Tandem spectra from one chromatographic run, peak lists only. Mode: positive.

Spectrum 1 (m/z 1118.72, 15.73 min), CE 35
666.45:27 974.56:79 1028.94:27 1082.55:9 1093.04:100

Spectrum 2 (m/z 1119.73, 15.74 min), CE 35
729.16:100 956.50:80 987.28:57

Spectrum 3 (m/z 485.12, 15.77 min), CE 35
179.07:8 281.16:9 308.14:11 322.16:3 339.18:4 356.02:100 410.12:30 467.13:24

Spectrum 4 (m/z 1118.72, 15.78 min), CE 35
799.32:100 829.39:40 854.26:52

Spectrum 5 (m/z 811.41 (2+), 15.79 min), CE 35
666.39:14 680.25:44 680.95:11 722.75:11 736.31:26 736.98:100 788.33:19 788.98:6 793.89:8 1066.50:7 1164.50:10 1165.52:16 1166.61:6 1222.58:7

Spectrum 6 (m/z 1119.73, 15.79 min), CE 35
512.34:42 781.47:51 910.56:100 1092.41:30 1102.68:41

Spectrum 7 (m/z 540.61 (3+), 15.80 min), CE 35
235.06:3 253.16:8 361.34:3 379.12:100 410.27:6 455.52:3 491.59:4 523.28:6 525.78:3 736.40:13 912.64:3

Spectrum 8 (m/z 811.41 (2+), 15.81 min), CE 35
666.42:12 680.27:50 681.11:12 722.94:13 736.75:100 737.51:34 788.42:17 793.35:6 794.13:7 1066.41:8 1164.63:12 1165.61:14 1166.61:6 1222.59:7

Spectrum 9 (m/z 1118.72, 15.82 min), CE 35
985.82:70 1099.95:100

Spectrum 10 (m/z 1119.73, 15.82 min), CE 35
519.07:28 1071.72:100

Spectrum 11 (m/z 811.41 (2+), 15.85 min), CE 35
666.14:17 679.83:38 680.56:44 722.70:19 727.77:7 736.35:69 737.01:100 788.12:30 789.05:8 793.83:7 1065.47:9 1164.60:19 1165.56:15 1221.57:8

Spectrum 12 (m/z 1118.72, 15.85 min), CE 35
877.41:100
